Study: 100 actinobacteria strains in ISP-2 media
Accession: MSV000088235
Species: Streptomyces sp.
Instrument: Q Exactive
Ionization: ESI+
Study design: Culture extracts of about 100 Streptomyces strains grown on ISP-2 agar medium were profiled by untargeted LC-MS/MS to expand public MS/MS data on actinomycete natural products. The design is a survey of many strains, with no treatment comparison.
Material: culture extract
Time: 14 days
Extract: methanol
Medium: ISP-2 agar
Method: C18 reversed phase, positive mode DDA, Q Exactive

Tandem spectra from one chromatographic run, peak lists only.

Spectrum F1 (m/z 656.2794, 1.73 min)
[177.055, 0.04]
[302.011, 0.05]
[317.010, 0.05]
[352.139, 0.03]
[372.016, 0.02]
[406.058, 0.03]
[424.068, 0.08]
[425.072, 0.04]
[439.163, 0.02]
[442.078, 0.02]
[443.081, 0.02]
[446.051, 0.02]
[476.064, 0.03]
[477.067, 0.02]
[494.074, 0.21]
[495.077, 0.17]
[496.077, 0.03]
[511.109, 0.02]
[550.100, 0.02]
[551.104, 0.02]
[556.266, 0.71]
[557.269, 0.11]
[569.115, 0.02]
[620.262, 0.10]
[638.272, 0.30]
[639.275, 0.05]
[640.253, 0.03]
[656.282, 1.00]

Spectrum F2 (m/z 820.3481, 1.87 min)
[127.039, 0.04]
[145.049, 0.15]
[177.054, 1.00]
[178.058, 0.05]
[194.102, 0.03]
[321.097, 0.04]
[370.149, 0.03]
[514.191, 0.46]
[515.193, 0.05]
[536.172, 0.02]
[647.294, 0.02]

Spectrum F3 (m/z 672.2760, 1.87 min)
[177.054, 0.02]
[255.043, 0.01]
[314.134, 0.03]
[355.141, 0.02]
[424.153, 0.03]
[441.180, 0.01]
[454.152, 0.02]
[456.166, 0.02]
[471.176, 0.02]
[472.162, 0.05]
[476.065, 0.01]
[492.090, 0.01]
[494.075, 0.04]
[524.252, 0.01]
[554.167, 0.06]
[554.250, 0.06]
[555.236, 0.01]
[572.261, 0.21]
[573.264, 0.04]
[606.260, 0.01]
[610.275, 0.03]
[625.311, 0.02]
[626.316, 0.22]
[627.318, 0.08]
[653.256, 0.02]
[654.266, 0.07]
[655.251, 0.04]
[672.277, 1.00]

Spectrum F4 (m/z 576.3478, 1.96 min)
[130.099, 0.01]
[174.125, 0.02]
[177.056, 0.01]
[212.068, 0.01]
[244.167, 0.01]
[256.093, 0.04]
[288.192, 0.02]
[356.254, 0.02]
[390.116, 0.02]
[391.119, 0.02]
[392.131, 0.04]
[478.327, 0.02]
[496.338, 0.07]
[514.348, 0.31]
[515.352, 0.05]
[516.149, 0.01]
[517.150, 0.03]
[518.162, 0.01]
[534.158, 0.08]
[535.161, 0.31]
[536.173, 0.52]
[558.338, 0.06]
[576.349, 1.00]

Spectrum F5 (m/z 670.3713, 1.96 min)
[537.224, 0.03]
[607.303, 0.03]
[625.313, 1.00]
[626.316, 0.16]
[652.273, 0.06]
[653.272, 0.02]
[654.267, 0.49]

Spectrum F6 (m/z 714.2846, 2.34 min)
[116.071, 0.06]
[213.087, 0.23]
[230.113, 0.09]
[259.049, 0.08]
[274.103, 0.07]
[326.171, 0.21]
[342.147, 0.05]
[379.142, 0.05]
[383.173, 0.06]
[397.153, 0.10]
[414.156, 0.08]
[463.163, 0.05]
[472.162, 0.15]
[477.195, 0.07]
[486.185, 0.05]
[496.160, 0.06]
[554.166, 0.15]
[566.264, 0.17]
[581.258, 0.06]
[596.263, 0.08]
[599.266, 0.22]
[614.272, 0.68]
[615.275, 0.09]
[645.271, 0.14]
[646.275, 0.15]
[696.279, 0.20]
[697.280, 0.06]
[714.287, 1.00]

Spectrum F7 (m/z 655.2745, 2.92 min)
[229.063, 0.09]
[237.032, 0.13]
[239.048, 0.13]
[255.042, 0.16]
[257.058, 0.19]
[293.058, 0.11]
[295.074, 0.25]
[309.053, 0.12]
[311.068, 0.10]
[312.100, 0.10]
[327.063, 0.10]
[336.100, 0.09]
[338.080, 0.19]
[338.115, 0.12]
[339.064, 0.12]
[356.090, 0.15]
[378.147, 0.15]
[404.126, 0.12]
[419.137, 0.16]
[421.152, 0.12]
[422.136, 0.12]
[426.170, 0.10]
[437.149, 0.13]
[537.223, 0.16]
[538.229, 0.11]
[636.256, 0.10]
[637.260, 0.09]
[655.270, 1.00]

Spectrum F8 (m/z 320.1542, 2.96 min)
[100.039, 0.04]
[101.107, 0.04]
[138.091, 0.04]
[155.049, 0.05]
[166.086, 0.15]
[170.089, 0.10]
[177.055, 0.07]
[179.094, 0.07]
[182.089, 0.04]
[183.113, 0.07]
[184.097, 0.05]
[191.094, 0.05]
[201.123, 0.09]
[211.075, 0.06]
[213.091, 0.06]
[220.097, 0.24]
[229.102, 0.07]
[239.070, 0.88]
[240.074, 0.08]
[257.081, 0.81]
[258.084, 0.09]
[270.105, 0.16]
[275.091, 0.06]
[280.097, 0.47]
[281.100, 0.06]
[285.075, 0.04]
[298.108, 0.04]
[320.155, 1.00]

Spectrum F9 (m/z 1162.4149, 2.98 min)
[110.060, 0.04]
[123.044, 0.03]
[146.081, 0.23]
[224.091, 0.05]
[250.107, 0.03]
[268.118, 0.07]
[275.149, 0.03]
[286.128, 0.84]
[287.131, 0.03]
[304.139, 0.07]
[322.068, 0.02]
[348.084, 0.03]
[366.095, 0.07]
[384.105, 1.00]
[385.108, 0.05]
[401.239, 0.03]
[601.354, 0.03]

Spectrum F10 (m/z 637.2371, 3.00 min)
[130.066, 0.02]
[166.088, 0.05]
[284.139, 0.03]
[355.119, 0.05]
[372.146, 0.02]
[437.124, 0.04]
[454.151, 0.03]
[520.196, 0.04]
[537.224, 1.00]
[538.229, 0.13]
[554.167, 0.17]
[555.170, 0.02]
[591.235, 0.18]
[592.237, 0.02]
[619.230, 0.44]
[620.231, 0.06]
[637.240, 0.24]

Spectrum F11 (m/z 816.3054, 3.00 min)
[136.076, 0.19]
[221.096, 0.07]
[233.128, 0.54]
[235.144, 0.07]
[261.123, 1.00]
[263.139, 0.12]
[278.150, 0.13]
[294.058, 0.06]
[304.129, 0.26]
[332.197, 0.07]
[336.101, 0.17]
[360.192, 0.46]
[370.089, 0.14]
[393.126, 0.09]
[397.183, 0.08]
[424.186, 0.07]
[429.214, 0.06]
[439.109, 0.06]
[457.120, 0.33]
[481.211, 0.14]
[513.184, 0.13]
[537.183, 0.07]
[538.181, 0.07]
[556.190, 0.23]
[653.242, 0.16]
[717.235, 0.08]
[788.309, 0.09]
[816.306, 0.19]

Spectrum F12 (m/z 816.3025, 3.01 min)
[136.076, 0.16]
[233.128, 0.50]
[235.144, 0.10]
[261.123, 1.00]
[262.126, 0.06]
[263.138, 0.12]
[278.150, 0.14]
[304.129, 0.28]
[332.197, 0.07]
[336.101, 0.18]
[360.192, 0.42]
[370.088, 0.12]
[393.125, 0.12]
[397.183, 0.11]
[424.187, 0.09]
[457.121, 0.37]
[481.213, 0.16]
[495.259, 0.06]
[513.185, 0.12]
[528.192, 0.06]
[537.183, 0.10]
[538.179, 0.06]
[554.172, 0.07]
[556.191, 0.20]
[653.240, 0.14]
[717.235, 0.06]
[788.308, 0.08]
[816.306, 0.19]

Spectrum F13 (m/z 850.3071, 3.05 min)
[110.060, 0.05]
[123.044, 0.05]
[130.086, 0.02]
[146.081, 0.25]
[224.092, 0.07]
[250.107, 0.03]
[268.118, 0.06]
[286.128, 0.89]
[287.132, 0.07]
[322.068, 0.03]
[348.084, 0.04]
[366.095, 0.08]
[384.105, 1.00]
[385.109, 0.05]

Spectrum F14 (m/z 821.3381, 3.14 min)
[131.085, 0.04]
[159.080, 0.07]
[159.117, 0.23]
[166.061, 0.04]
[172.088, 0.07]
[181.072, 0.07]
[183.088, 1.00]
[184.091, 0.04]
[187.112, 0.29]
[209.067, 0.59]
[227.077, 0.97]
[228.081, 0.05]
[259.049, 0.17]
[261.065, 0.04]
[266.084, 0.05]
[284.095, 0.03]
[344.095, 0.03]
[346.110, 0.04]
[362.105, 0.13]
[374.106, 0.04]
[394.132, 0.19]
[452.188, 0.15]
[470.199, 0.26]
[471.203, 0.04]
[484.215, 0.06]
[502.225, 0.19]
[594.186, 0.04]
[728.296, 0.09]

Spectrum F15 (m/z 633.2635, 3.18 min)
[159.117, 0.04]
[187.112, 0.05]
[201.123, 0.11]
[215.103, 0.19]
[226.120, 0.17]
[228.136, 0.14]
[258.146, 0.43]
[259.150, 0.06]
[307.078, 0.05]
[309.094, 0.06]
[336.105, 0.05]
[337.089, 1.00]
[338.092, 0.08]
[342.204, 0.04]
[356.219, 0.06]
[480.199, 0.11]
[484.231, 0.06]
[508.194, 0.09]
[512.225, 0.16]
[513.228, 0.04]
[522.208, 0.04]
[540.219, 0.24]
[541.221, 0.05]
[544.251, 0.07]
[572.246, 0.64]
[573.248, 0.13]
[601.235, 0.05]
[633.261, 0.18]

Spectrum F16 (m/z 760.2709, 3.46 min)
[438.119, 0.12]
[446.160, 0.11]
[460.209, 0.27]
[462.224, 0.17]
[492.235, 0.42]
[494.197, 0.62]
[495.200, 0.09]
[509.262, 0.18]
[526.223, 0.81]
[527.226, 0.15]
[531.176, 0.08]
[553.252, 0.08]
[555.213, 0.16]
[567.250, 0.09]
[575.203, 0.25]
[609.223, 0.11]
[623.239, 1.00]
[624.243, 0.19]
[640.266, 0.11]
[655.266, 1.00]
[656.268, 0.19]
[667.229, 0.18]
[684.256, 0.22]
[699.255, 0.55]
[700.258, 0.11]
[716.283, 0.10]
[728.245, 0.16]
[760.271, 0.34]

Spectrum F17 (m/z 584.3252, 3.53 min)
[138.091, 0.02]
[165.102, 0.03]
[166.086, 1.00]
[167.089, 0.04]
[183.113, 0.03]
[184.097, 0.02]
[201.123, 0.25]
[219.134, 0.04]
[283.129, 0.25]
[301.139, 0.36]
[302.143, 0.03]
[401.239, 0.06]
[483.245, 0.02]
[501.255, 0.03]

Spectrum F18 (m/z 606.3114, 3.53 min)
[106.063, 0.01]
[123.005, 0.01]
[123.089, 0.01]
[133.086, 0.01]
[206.079, 0.03]
[223.105, 0.03]
[248.089, 0.01]
[270.181, 0.01]
[306.179, 0.06]
[323.121, 0.01]
[323.205, 0.04]
[388.184, 0.01]
[405.211, 0.01]
[406.195, 0.12]
[407.198, 0.01]
[423.221, 0.08]
[424.227, 0.01]
[441.232, 0.01]
[477.194, 0.01]
[506.295, 0.23]
[507.298, 0.04]
[523.237, 0.04]
[524.239, 0.01]
[606.311, 1.00]

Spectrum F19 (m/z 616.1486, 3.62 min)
[100.039, 0.03]
[107.085, 0.02]
[116.016, 0.03]
[120.995, 0.04]
[130.050, 0.21]
[159.117, 0.04]
[162.022, 1.00]
[163.025, 0.02]
[166.086, 0.05]
[187.112, 0.07]
[201.123, 0.22]
[215.103, 0.63]
[216.106, 0.08]
[283.129, 0.06]
[301.139, 0.05]
[307.042, 0.14]
[320.110, 0.06]
[333.058, 0.06]
[401.239, 0.05]
[449.069, 0.02]
[480.236, 0.03]
[512.261, 0.06]

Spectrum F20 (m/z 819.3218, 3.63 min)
[105.070, 0.03]
[107.085, 0.04]
[110.071, 0.02]
[131.085, 0.03]
[133.065, 0.03]
[138.066, 0.03]
[149.096, 0.05]
[157.072, 0.08]
[159.080, 0.03]
[159.117, 0.13]
[166.061, 0.05]
[172.088, 0.02]
[181.072, 0.08]
[183.088, 0.90]
[184.091, 0.03]
[187.112, 0.13]
[209.067, 0.69]
[227.077, 1.00]
[228.082, 0.04]
[259.049, 0.37]
[360.090, 0.03]
[392.116, 0.10]
[450.173, 0.05]
[466.222, 0.05]
[468.183, 0.11]
[482.198, 0.02]
[500.209, 0.06]
[726.279, 0.05]

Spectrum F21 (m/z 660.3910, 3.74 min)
[100.039, 0.03]
[159.117, 0.03]
[187.112, 0.03]
[201.123, 0.24]
[215.103, 1.00]
[216.106, 0.05]
[283.129, 0.04]
[333.213, 0.02]
[401.239, 0.17]
[402.242, 0.02]
[415.218, 0.03]

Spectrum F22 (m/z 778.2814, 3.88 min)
[159.117, 0.02]
[187.111, 0.04]
[430.184, 0.05]
[478.220, 0.22]
[479.224, 0.03]
[480.235, 0.11]
[495.247, 0.03]
[510.246, 1.00]
[511.249, 0.16]
[527.272, 0.15]
[528.276, 0.02]
[539.236, 0.02]
[571.262, 0.18]
[572.266, 0.03]
[641.250, 0.02]

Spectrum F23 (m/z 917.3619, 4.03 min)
[131.085, 0.03]
[142.086, 0.02]
[159.081, 0.07]
[159.117, 0.19]
[169.101, 0.03]
[172.088, 0.07]
[184.096, 0.06]
[187.112, 0.32]
[227.139, 0.06]
[227.175, 0.02]
[259.111, 0.04]
[261.126, 0.08]
[312.090, 0.03]
[325.116, 0.08]
[438.170, 0.08]
[466.168, 0.06]
[466.221, 0.04]
[498.194, 0.03]
[540.236, 0.12]
[676.304, 0.06]
[694.315, 0.22]
[695.317, 0.04]
[708.329, 0.03]
[726.342, 1.00]
[727.344, 0.19]
[744.350, 0.03]
[758.368, 0.05]
[787.356, 0.11]

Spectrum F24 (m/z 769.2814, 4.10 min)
[198.091, 0.04]
[360.159, 0.06]
[370.143, 0.03]
[386.138, 0.02]
[388.154, 1.00]
[389.157, 0.13]
[414.134, 0.03]
[532.196, 0.10]
[589.218, 0.06]
[733.260, 0.03]

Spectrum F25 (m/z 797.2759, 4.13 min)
[159.117, 0.03]
[186.128, 0.04]
[187.039, 0.15]
[187.112, 0.04]
[194.102, 0.04]
[198.091, 0.05]
[200.107, 0.42]
[201.109, 0.03]
[205.049, 0.09]
[216.102, 0.10]
[217.049, 0.04]
[245.044, 0.23]
[302.081, 0.03]
[320.091, 0.05]
[344.164, 0.12]
[346.143, 0.03]
[360.159, 0.17]
[370.143, 0.04]
[372.159, 0.10]
[386.138, 0.04]
[388.154, 1.00]
[389.157, 0.11]
[390.170, 0.03]
[391.125, 0.03]
[400.155, 0.04]
[414.133, 0.07]
[416.149, 0.13]
[532.197, 0.06]

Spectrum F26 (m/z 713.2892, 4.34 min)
[159.117, 0.02]
[187.112, 0.02]
[390.115, 0.04]
[416.131, 0.03]
[432.126, 0.04]
[434.142, 0.06]
[572.210, 0.07]
[620.246, 0.31]
[621.250, 0.06]
[622.263, 0.05]
[637.275, 0.02]
[638.256, 0.03]
[652.272, 1.00]
[653.276, 0.22]
[669.299, 0.09]
[713.289, 0.33]

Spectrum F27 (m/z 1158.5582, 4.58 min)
[112.087, 0.05]
[186.031, 0.16]
[237.171, 0.06]
[256.129, 0.05]
[279.195, 0.07]
[311.115, 0.22]
[339.110, 0.23]
[353.101, 0.06]
[362.233, 0.10]
[371.111, 0.12]
[380.243, 0.20]
[396.131, 0.09]
[398.255, 0.10]
[433.270, 0.06]
[450.189, 0.40]
[451.280, 0.09]
[468.201, 0.27]
[478.185, 0.08]
[496.195, 1.00]
[497.198, 0.06]
[508.301, 0.05]
[524.191, 0.09]
[534.316, 0.11]
[539.238, 0.11]
[552.328, 0.09]
[567.233, 0.18]
[640.284, 0.06]
[668.280, 0.27]

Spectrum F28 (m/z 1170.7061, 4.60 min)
[160.194, 0.01]
[173.053, 0.01]
[174.123, 0.03]
[204.987, 0.01]
[250.106, 0.01]
[288.192, 0.02]
[314.274, 0.02]
[368.779, 0.01]
[370.363, 0.01]
[438.459, 0.01]
[516.328, 0.04]
[520.056, 0.01]
[537.779, 0.01]
[557.953, 0.02]
[560.354, 0.17]
[561.357, 0.02]
[596.391, 0.03]
[622.408, 0.03]
[657.421, 0.03]
[660.408, 0.03]
[718.322, 0.01]
[871.128, 0.02]
[1134.682, 0.04]
[1152.693, 0.21]
[1153.698, 0.05]
[1170.703, 1.00]

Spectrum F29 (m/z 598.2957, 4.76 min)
[107.085, 0.02]
[159.117, 0.10]
[185.096, 0.04]
[187.112, 0.10]
[192.065, 0.03]
[204.114, 0.11]
[207.065, 0.03]
[209.081, 0.05]
[224.092, 0.06]
[234.076, 0.03]
[252.086, 0.02]
[266.102, 0.03]
[267.086, 0.05]
[291.084, 0.02]
[399.129, 0.02]
[414.151, 0.06]
[458.178, 0.08]
[474.188, 0.05]
[478.220, 0.04]
[488.203, 0.04]
[506.215, 1.00]
[508.230, 0.02]
[510.246, 0.02]
[520.230, 0.03]
[523.242, 0.05]
[538.241, 0.59]
[555.267, 0.06]

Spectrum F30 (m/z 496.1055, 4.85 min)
[318.058, 0.04]
[319.066, 0.05]
[320.074, 1.00]
[321.077, 0.11]
[344.074, 0.23]
[345.077, 0.02]
[362.084, 0.04]
[416.094, 0.02]
[460.085, 0.03]
[478.096, 0.08]
[496.106, 0.43]
